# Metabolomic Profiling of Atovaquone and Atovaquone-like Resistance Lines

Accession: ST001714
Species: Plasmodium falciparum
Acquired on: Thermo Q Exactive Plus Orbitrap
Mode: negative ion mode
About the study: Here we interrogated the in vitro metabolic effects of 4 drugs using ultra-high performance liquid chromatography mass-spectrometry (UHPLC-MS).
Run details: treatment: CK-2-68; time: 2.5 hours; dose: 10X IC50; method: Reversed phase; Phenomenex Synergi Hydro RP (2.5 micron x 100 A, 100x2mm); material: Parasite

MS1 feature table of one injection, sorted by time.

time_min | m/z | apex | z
3.18 | 178.973 | 2.4e5 | -
3.18 | 198.932 | 1.4e5 | -
3.18 | 245.034 | 9.8e4 | -
3.20 | 412.220 | 2.8e5 | 1
3.20 | 395.191 | 1.7e5 | 1
3.22 | 201.124 | 2.4e5 | 1
3.26 | 299.006 | 5.3e5 | 1
3.26 | 381.009 | 1.1e5 | 1
3.26 | 143.021 | 9.4e4 | -
3.27 | 127.001 | 2.5e5 | -
3.27 | 305.023 | 1.7e5 | -
3.27 | 202.987 | 1.5e5 | -
3.27 | 236.971 | 1.4e5 | -
3.31 | 336.120 | 1.1e5 | -
3.32 | 263.994 | 4.1e5 | 1
3.32 | 148.061 | 2.7e5 | -
3.32 | 201.025 | 1.2e5 | -
3.32 | 375.152 | 1.1e5 | 1
3.36 | 191.073 | 1.4e5 | -
3.36 | 247.093 | 9.6e4 | -
3.36 | 149.061 | 9.2e4 | -
3.37 | 250.031 | 4.8e5 | 1
3.37 | 141.092 | 2.8e5 | -
3.37 | 326.017 | 1.9e5 | 1
3.38 | 244.014 | 6.6e5 | 1
3.38 | 218.140 | 6.0e5 | -
3.38 | 266.005 | 2.1e5 | -
3.38 | 353.028 | 2.0e5 | -
3.38 | 260.089 | 1.2e5 | 1
3.38 | 141.056 | 9.4e4 | -
3.39 | 285.964 | 2.2e5 | 1
3.39 | 258.978 | 1.5e5 | -
3.39 | 359.045 | 1.2e5 | -
3.41 | 146.064 | 3.5e5 | -
3.41 | 146.077 | 1.7e5 | -
3.42 | 160.935 | 4.9e5 | -
3.42 | 500.081 | 1.9e5 | 1
3.42 | 159.939 | 1.9e5 | -
3.43 | 331.046 | 7.2e5 | 1
3.43 | 484.116 | 3.3e5 | 1
3.43 | 515.045 | 2.1e5 | 1
3.43 | 506.098 | 1.2e5 | 1
3.43 | 146.009 | 1.2e5 | -
3.44 | 121.030 | 4.4e5 | -
3.44 | 146.013 | 2.1e5 | -
3.44 | 347.018 | 1.9e5 | -
3.45 | 331.055 | 2.9e5 | 1
3.45 | 246.974 | 9.8e4 | -
3.46 | 244.022 | 6.5e5 | 1
3.46 | 114.934 | 2.5e5 | -
3.46 | 146.081 | 1.9e5 | -
3.46 | 233.078 | 1.8e5 | -
3.47 | 146.069 | 4.5e5 | -
3.47 | 478.099 | 4.5e5 | 1
3.47 | 349.019 | 1.3e5 | -
3.48 | 146.077 | 4.3e5 | -
3.48 | 493.063 | 2.9e5 | -
3.48 | 237.088 | 2.5e5 | 1
3.48 | 146.010 | 2.4e5 | -
3.48 | 384.141 | 2.1e5 | -
3.48 | 100.934 | 1.7e5 | -
3.48 | 145.996 | 1.6e5 | -
3.49 | 146.013 | 4.3e5 | -
3.49 | 146.021 | 2.4e5 | -
3.49 | 96.970 | 2.5e5 | -
3.49 | 660.732 | 1.2e5 | 2
3.50 | 213.053 | 4.1e5 | -
3.50 | 146.067 | 3.3e5 | -
3.50 | 146.082 | 3.2e5 | -
3.50 | 146.009 | 3.0e5 | -
3.50 | 146.079 | 2.3e5 | -
3.50 | 146.019 | 2.2e5 | -
3.50 | 146.071 | 2.0e5 | -
3.50 | 215.050 | 1.7e5 | -
3.50 | 149.053 | 1.4e5 | -
3.50 | 145.999 | 9.3e4 | -
3.51 | 300.120 | 2.7e5 | -
3.51 | 146.297 | 1.4e5 | -
3.52 | 145.795 | 3.2e5 | -
3.52 | 412.134 | 2.4e5 | 1
3.52 | 734.760 | 1.0e5 | -
3.52 | 243.976 | 9.8e4 | -
3.53 | 121.030 | 3.6e5 | -
3.53 | 587.205 | 1.3e5 | -
3.54 | 201.981 | 5.2e5 | -
3.55 | 183.970 | 7.1e5 | -
3.55 | 734.258 | 2.6e5 | 1
3.55 | 129.019 | 1.6e5 | -
3.57 | 145.795 | 3.5e5 | -
3.57 | 146.078 | 3.2e5 | -
3.59 | 146.029 | 7.0e5 | -
3.59 | 133.014 | 1.2e5 | -
3.60 | 146.023 | 5.2e5 | -
3.60 | 246.971 | 1.9e5 | -
3.60 | 146.010 | 1.8e5 | -
3.60 | 146.071 | 1.7e5 | -
3.62 | 254.116 | 5.5e5 | 1
3.62 | 100.934 | 1.9e5 | -
3.62 | 401.169 | 1.1e5 | -
3.63 | 146.033 | 6.5e5 | -
